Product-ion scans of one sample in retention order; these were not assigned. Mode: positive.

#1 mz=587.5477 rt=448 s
peak | ProductMz | Abund
1 | 172.9544 | 0.01
2 | 184.8622 | 0.01
3 | 186.9714 | 0.01
4 | 519.2565 | 0.07
5 | 520.2595 | 0.02
6 | 587.5473 | 1.00

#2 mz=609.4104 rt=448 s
peak | ProductMz | Abund
1 | 117.0588 | 0.01
2 | 158.9420 | 0.01
3 | 172.9546 | 0.02
4 | 175.1105 | 0.01
5 | 176.0422 | 0.02
6 | 186.9715 | 0.01
7 | 228.9659 | 0.02
8 | 240.9490 | 0.01
9 | 254.9650 | 0.01
10 | 389.2372 | 0.01
11 | 505.3313 | 0.01
12 | 589.3806 | 0.01
13 | 589.7311 | 0.02
14 | 590.0642 | 0.06
15 | 590.3983 | 0.04
16 | 590.7313 | 0.03
17 | 591.0614 | 0.01
18 | 609.4090 | 1.00

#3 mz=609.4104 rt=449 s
peak | ProductMz | Abund
1 | 104.9580 | 0.01
2 | 166.9849 | 0.01
3 | 172.9550 | 0.01
4 | 176.0407 | 0.01
5 | 186.9714 | 0.01
6 | 214.9480 | 0.01
7 | 228.9631 | 0.01
8 | 240.9501 | 0.01
9 | 254.9683 | 0.02
10 | 310.2960 | 0.01
11 | 327.3236 | 0.01
12 | 589.3916 | 0.01
13 | 590.0687 | 0.04
14 | 590.3981 | 0.04
15 | 590.7295 | 0.02
16 | 606.3950 | 0.01
17 | 607.3254 | 0.01
18 | 609.4096 | 1.00

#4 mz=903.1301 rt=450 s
peak | ProductMz | Abund
1 | 175.1069 | 0.01
2 | 777.5364 | 0.02
3 | 778.0389 | 0.03
4 | 823.8879 | 0.01
5 | 838.5668 | 0.01
6 | 840.0805 | 0.01
7 | 840.3272 | 0.01
8 | 840.8401 | 0.01
9 | 865.5926 | 0.01
10 | 866.0937 | 0.01
11 | 872.5943 | 0.02
12 | 873.0898 | 0.01
13 | 873.6067 | 0.09
14 | 874.1057 | 0.09
15 | 874.6121 | 0.03
16 | 875.1116 | 0.01
17 | 901.6175 | 0.12
18 | 903.1289 | 1.00

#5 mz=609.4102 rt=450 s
peak | ProductMz | Abund
1 | 64.9360 | 0.01
2 | 104.9585 | 0.01
3 | 117.0581 | 0.01
4 | 172.9542 | 0.01
5 | 176.0413 | 0.01
6 | 186.1005 | 0.01
7 | 186.9727 | 0.01
8 | 214.9508 | 0.01
9 | 240.9491 | 0.01
10 | 254.9674 | 0.01
11 | 313.1895 | 0.01
12 | 389.2394 | 0.01
13 | 590.0681 | 0.01
14 | 590.3899 | 0.01
15 | 590.7328 | 0.01
16 | 606.4785 | 0.01
17 | 607.4940 | 0.01
18 | 609.4098 | 1.00

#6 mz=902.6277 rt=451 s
peak | ProductMz | Abund
1 | 117.0582 | 0.01
2 | 186.0991 | 0.01
3 | 777.5394 | 0.02
4 | 778.0410 | 0.02
5 | 778.5353 | 0.01
6 | 789.8636 | 0.01
7 | 823.5569 | 0.01
8 | 838.5649 | 0.01
9 | 840.5869 | 0.01
10 | 840.8394 | 0.01
11 | 843.2370 | 0.01
12 | 843.9088 | 0.01
13 | 865.5978 | 0.01
14 | 872.5890 | 0.01
15 | 873.6055 | 0.04
16 | 874.1115 | 0.03
17 | 874.6112 | 0.01
18 | 902.6271 | 1.00

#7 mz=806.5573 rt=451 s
peak | ProductMz | Abund
1 | 157.0965 | 0.02
2 | 206.1200 | 0.01
3 | 755.5011 | 0.01
4 | 755.8388 | 0.01
5 | 771.5364 | 0.01
6 | 775.1843 | 0.01
7 | 775.5236 | 0.01
8 | 777.5356 | 0.30
9 | 778.0403 | 0.22
10 | 778.5375 | 0.06
11 | 779.0436 | 0.01
12 | 789.5267 | 0.02
13 | 789.8631 | 0.01
14 | 790.2076 | 0.01
15 | 804.2047 | 0.05
16 | 804.5413 | 0.07
17 | 804.8714 | 0.04
18 | 806.5577 | 1.00

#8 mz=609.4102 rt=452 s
peak | ProductMz | Abund
1 | 104.9581 | 0.01
2 | 117.0586 | 0.01
3 | 172.9539 | 0.01
4 | 175.1069 | 0.01
5 | 176.0424 | 0.01
6 | 228.9629 | 0.01
7 | 240.9466 | 0.01
8 | 282.2650 | 0.01
9 | 505.3307 | 0.01
10 | 590.0604 | 0.01
11 | 590.3929 | 0.01
12 | 609.4091 | 1.00

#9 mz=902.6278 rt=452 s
peak | ProductMz | Abund
1 | 117.0600 | 0.01
2 | 175.1079 | 0.01
3 | 186.1025 | 0.01
4 | 777.5381 | 0.01
5 | 778.0408 | 0.01
6 | 823.5576 | 0.01
7 | 823.8856 | 0.01
8 | 824.2258 | 0.01
9 | 838.5599 | 0.01
10 | 840.3366 | 0.01
11 | 840.5834 | 0.01
12 | 843.2402 | 0.01
13 | 857.5743 | 0.01
14 | 866.0916 | 0.01
15 | 872.5981 | 0.01
16 | 873.5989 | 0.01
17 | 874.1161 | 0.01
18 | 902.6264 | 1.00

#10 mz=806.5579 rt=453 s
peak | ProductMz | Abund
1 | 157.0950 | 0.01
2 | 215.1412 | 0.01
3 | 532.0180 | 0.01
4 | 757.5189 | 0.01
5 | 760.5059 | 0.01
6 | 775.5315 | 0.01
7 | 777.5343 | 0.15
8 | 778.0402 | 0.09
9 | 778.5402 | 0.04
10 | 779.0302 | 0.01
11 | 780.1878 | 0.01
12 | 780.8475 | 0.01
13 | 789.5262 | 0.01
14 | 790.2021 | 0.01
15 | 804.2073 | 0.02
16 | 804.5391 | 0.05
17 | 804.8735 | 0.03
18 | 806.5566 | 1.00

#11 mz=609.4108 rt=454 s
peak | ProductMz | Abund
1 | 80.9949 | 0.01
2 | 172.9551 | 0.01
3 | 175.1080 | 0.01
4 | 176.0431 | 0.01
5 | 186.9716 | 0.01
6 | 214.9484 | 0.01
7 | 228.9616 | 0.01
8 | 240.9474 | 0.01
9 | 254.9665 | 0.01
10 | 447.2868 | 0.01
11 | 607.3154 | 0.01
12 | 609.4096 | 1.00

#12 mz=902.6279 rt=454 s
peak | ProductMz | Abund
1 | 117.0591 | 0.01
2 | 175.1056 | 0.01
3 | 806.5541 | 0.01
4 | 807.0605 | 0.01
5 | 823.5580 | 0.01
6 | 840.0769 | 0.01
7 | 840.3290 | 0.01
8 | 840.5814 | 0.01
9 | 842.9066 | 0.01
10 | 843.2409 | 0.01
11 | 843.5737 | 0.01
12 | 843.9043 | 0.01
13 | 857.5768 | 0.01
14 | 865.5918 | 0.01
15 | 866.0887 | 0.01
16 | 872.5941 | 0.01
17 | 873.6151 | 0.01
18 | 902.6276 | 1.00

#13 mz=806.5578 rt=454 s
peak | ProductMz | Abund
1 | 157.0953 | 0.02
2 | 206.1160 | 0.01
3 | 775.5217 | 0.01
4 | 777.5360 | 0.05
5 | 778.0399 | 0.03
6 | 778.5379 | 0.01
7 | 780.5178 | 0.01
8 | 804.2015 | 0.01
9 | 804.5406 | 0.02
10 | 804.8776 | 0.01
11 | 806.5581 | 1.00

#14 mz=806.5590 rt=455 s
peak | ProductMz | Abund
1 | 99.0453 | 0.01
2 | 157.0963 | 0.02
3 | 777.5374 | 0.02
4 | 778.0347 | 0.01
5 | 789.5293 | 0.01
6 | 804.2092 | 0.01
7 | 804.5406 | 0.02
8 | 804.8698 | 0.01
9 | 806.5582 | 1.00

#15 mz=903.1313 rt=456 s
peak | ProductMz | Abund
1 | 806.5513 | 0.02
2 | 807.0653 | 0.01
3 | 807.5626 | 0.01
4 | 823.8917 | 0.01
5 | 840.0757 | 0.01
6 | 840.3354 | 0.01
7 | 840.5867 | 0.01
8 | 842.9048 | 0.01
9 | 843.2318 | 0.01
10 | 843.5748 | 0.01
11 | 843.9043 | 0.01
12 | 855.0855 | 0.01
13 | 857.5825 | 0.01
14 | 858.2471 | 0.01
15 | 872.5953 | 0.01
16 | 877.5956 | 0.01
17 | 901.6207 | 0.07
18 | 903.1306 | 1.00

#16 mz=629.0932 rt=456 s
peak | ProductMz | Abund
1 | 104.9579 | 0.02
2 | 172.9547 | 0.01
3 | 175.1065 | 0.01
4 | 176.0419 | 0.01
5 | 214.9501 | 0.01
6 | 233.1558 | 0.01
7 | 240.9487 | 0.01
8 | 389.2457 | 0.01
9 | 608.7461 | 0.02
10 | 609.0745 | 0.02
11 | 609.4112 | 0.21
12 | 609.7440 | 0.19
13 | 610.0754 | 0.07
14 | 610.4128 | 0.03
15 | 627.3185 | 0.01
16 | 627.4155 | 0.02
17 | 627.5396 | 0.01
18 | 629.0925 | 1.00

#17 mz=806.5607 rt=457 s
peak | ProductMz | Abund
1 | 157.0961 | 0.01
2 | 777.5363 | 0.01
3 | 804.2078 | 0.01
4 | 804.5361 | 0.01
5 | 804.8753 | 0.01
6 | 806.5594 | 1.00

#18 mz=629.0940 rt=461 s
peak | ProductMz | Abund
1 | 104.9581 | 0.01
2 | 117.0595 | 0.01
3 | 172.9554 | 0.01
4 | 175.1098 | 0.01
5 | 186.0996 | 0.01
6 | 240.9477 | 0.01
7 | 313.1815 | 0.01
8 | 371.2339 | 0.01
9 | 389.2431 | 0.01
10 | 438.7795 | 0.01
11 | 447.2872 | 0.01
12 | 505.3255 | 0.01
13 | 525.3400 | 0.01
14 | 609.4088 | 0.03
15 | 609.7468 | 0.03
16 | 610.0767 | 0.01
17 | 627.5342 | 0.01
18 | 629.0929 | 1.00

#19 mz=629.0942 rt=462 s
peak | ProductMz | Abund
1 | 117.0590 | 0.01
2 | 172.9556 | 0.01
3 | 175.1073 | 0.01
4 | 228.9622 | 0.01
5 | 233.1552 | 0.01
6 | 240.9487 | 0.01
7 | 254.9662 | 0.01
8 | 389.2444 | 0.01
9 | 447.2857 | 0.01
10 | 505.3395 | 0.01
11 | 609.4056 | 0.01
12 | 609.7474 | 0.02
13 | 627.4114 | 0.01
14 | 629.0930 | 1.00

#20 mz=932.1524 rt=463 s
peak | ProductMz | Abund
1 | 175.1071 | 0.01
2 | 806.5602 | 0.01
3 | 872.5895 | 0.01
4 | 876.9280 | 0.02
5 | 877.2611 | 0.03
6 | 877.5939 | 0.02
7 | 877.9266 | 0.01
8 | 891.6104 | 0.01
9 | 894.6108 | 0.01
10 | 895.1141 | 0.01
11 | 902.6276 | 0.03
12 | 903.1322 | 0.02
13 | 903.6375 | 0.01
14 | 906.2800 | 0.01
15 | 906.6113 | 0.02
16 | 906.9492 | 0.02
17 | 930.6422 | 0.09
18 | 932.1518 | 1.00

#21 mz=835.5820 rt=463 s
peak | ProductMz | Abund
1 | 685.4378 | 0.09
2 | 686.4390 | 0.03
3 | 796.5511 | 0.03
4 | 796.8012 | 0.05
5 | 797.0529 | 0.05
6 | 797.3054 | 0.03
7 | 806.5575 | 0.20
8 | 807.0606 | 0.13
9 | 807.5627 | 0.04
10 | 808.8823 | 0.03
11 | 809.2096 | 0.05
12 | 809.5453 | 0.05
13 | 809.8830 | 0.03
14 | 814.2104 | 0.02
15 | 822.3203 | 0.02
16 | 833.3277 | 0.03
17 | 833.5745 | 0.04
18 | 835.5809 | 1.00

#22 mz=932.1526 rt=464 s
peak | ProductMz | Abund
1 | 175.1089 | 0.02
2 | 806.5622 | 0.01
3 | 835.5803 | 0.01
4 | 843.9039 | 0.01
5 | 876.9294 | 0.02
6 | 877.2585 | 0.03
7 | 877.5936 | 0.02
8 | 877.9286 | 0.02
9 | 902.6259 | 0.02
10 | 903.1279 | 0.02
11 | 906.2735 | 0.01
12 | 906.6092 | 0.02
13 | 906.9551 | 0.01
14 | 907.2690 | 0.01
15 | 907.6136 | 0.01
16 | 911.2877 | 0.01
17 | 930.6442 | 0.08
18 | 932.1516 | 1.00

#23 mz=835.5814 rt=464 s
peak | ProductMz | Abund
1 | 685.4376 | 0.06
2 | 686.4399 | 0.02
3 | 779.8633 | 0.02
4 | 796.5508 | 0.03
5 | 796.8005 | 0.03
6 | 797.0517 | 0.04
7 | 797.2990 | 0.02
8 | 797.5526 | 0.02
9 | 806.5598 | 0.05
10 | 807.0619 | 0.04
11 | 809.2104 | 0.03
12 | 809.5452 | 0.04
13 | 809.8773 | 0.02
14 | 814.2216 | 0.02
15 | 833.3257 | 0.02
16 | 833.5728 | 0.03
17 | 833.8336 | 0.02
18 | 835.5798 | 1.00

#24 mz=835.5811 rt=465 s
peak | ProductMz | Abund
1 | 157.0963 | 0.02
2 | 685.4367 | 0.05
3 | 686.4423 | 0.03
4 | 779.5297 | 0.02
5 | 796.5474 | 0.02
6 | 796.7997 | 0.02
7 | 797.0511 | 0.03
8 | 797.3075 | 0.02
9 | 797.5605 | 0.02
10 | 806.5578 | 0.04
11 | 809.2147 | 0.02
12 | 809.5469 | 0.03
13 | 809.8891 | 0.02
14 | 813.8894 | 0.01
15 | 814.2188 | 0.01
16 | 833.3199 | 0.02
17 | 833.5678 | 0.03
18 | 835.5820 | 1.00

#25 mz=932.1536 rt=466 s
peak | ProductMz | Abund
1 | 240.9472 | 0.01
2 | 835.5853 | 0.01
3 | 836.0845 | 0.01
4 | 843.2517 | 0.01
5 | 851.5868 | 0.01
6 | 853.5873 | 0.01
7 | 876.9296 | 0.03
8 | 877.2629 | 0.03
9 | 877.5961 | 0.02
10 | 877.9377 | 0.01
11 | 903.1224 | 0.01
12 | 906.2778 | 0.01
13 | 906.6122 | 0.01
14 | 906.9468 | 0.01
15 | 910.9417 | 0.01
16 | 911.2955 | 0.01
17 | 930.6411 | 0.06
18 | 932.1536 | 1.00

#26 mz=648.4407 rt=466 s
peak | ProductMz | Abund
1 | 104.9585 | 0.02
2 | 117.0571 | 0.02
3 | 172.9534 | 0.02
4 | 186.9694 | 0.02
5 | 228.9642 | 0.02
6 | 244.1103 | 0.02
7 | 254.9644 | 0.03
8 | 447.2880 | 0.01
9 | 608.4192 | 0.04
10 | 609.4256 | 0.03
11 | 628.0894 | 0.02
12 | 628.4174 | 0.03
13 | 628.7592 | 0.43
14 | 629.0909 | 0.39
15 | 629.4268 | 0.22
16 | 629.7609 | 0.11
17 | 630.0943 | 0.02
18 | 648.4413 | 1.00

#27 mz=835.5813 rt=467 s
peak | ProductMz | Abund
1 | 157.0963 | 0.02
2 | 685.4375 | 0.04
3 | 686.4436 | 0.02
4 | 779.5294 | 0.01
5 | 779.8598 | 0.01
6 | 796.5500 | 0.02
7 | 796.8006 | 0.04
8 | 797.0530 | 0.03
9 | 797.3030 | 0.02
10 | 797.5541 | 0.01
11 | 809.2181 | 0.02
12 | 809.5474 | 0.02
13 | 813.8887 | 0.02
14 | 833.0794 | 0.01
15 | 833.3266 | 0.02
16 | 833.5766 | 0.03
17 | 833.8237 | 0.02
18 | 835.5809 | 1.00

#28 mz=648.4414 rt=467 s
peak | ProductMz | Abund
1 | 104.9598 | 0.02
2 | 117.0577 | 0.01
3 | 186.9725 | 0.02
4 | 214.9467 | 0.01
5 | 240.9474 | 0.02
6 | 244.1114 | 0.01
7 | 254.9659 | 0.02
8 | 608.4197 | 0.05
9 | 609.4218 | 0.02
10 | 628.0913 | 0.01
11 | 628.4102 | 0.02
12 | 628.7601 | 0.26
13 | 629.0938 | 0.24
14 | 629.4271 | 0.10
15 | 629.7615 | 0.06
16 | 630.0961 | 0.02
17 | 646.7618 | 0.01
18 | 648.4410 | 1.00

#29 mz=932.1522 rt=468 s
peak | ProductMz | Abund
1 | 254.9662 | 0.01
2 | 835.5752 | 0.02
3 | 836.0905 | 0.01
4 | 836.5806 | 0.01
5 | 865.1091 | 0.01
6 | 869.5992 | 0.01
7 | 876.9258 | 0.03
8 | 877.2583 | 0.04
9 | 877.6017 | 0.03
10 | 877.9277 | 0.02
11 | 878.2753 | 0.01
12 | 891.6104 | 0.01
13 | 906.6042 | 0.01
14 | 910.9504 | 0.01
15 | 911.2894 | 0.01
16 | 911.6252 | 0.01
17 | 930.6391 | 0.04
18 | 932.1519 | 1.00

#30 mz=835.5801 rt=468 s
peak | ProductMz | Abund
1 | 157.0956 | 0.01
2 | 685.4376 | 0.04
3 | 686.4405 | 0.01
4 | 779.5317 | 0.02
5 | 779.8604 | 0.02
6 | 796.5486 | 0.01
7 | 796.8044 | 0.03
8 | 797.0524 | 0.03
9 | 797.3014 | 0.02
10 | 811.8144 | 0.01
11 | 812.0656 | 0.01
12 | 813.5537 | 0.01
13 | 813.8845 | 0.01
14 | 814.2222 | 0.01
15 | 833.0783 | 0.01
16 | 833.5704 | 0.03
17 | 833.8416 | 0.01
18 | 835.5807 | 1.00

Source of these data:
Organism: Paenibacillus
Acquired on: impact HD
Medium: BHI
Material: bacterial culture extract
Time: 48 h
Title: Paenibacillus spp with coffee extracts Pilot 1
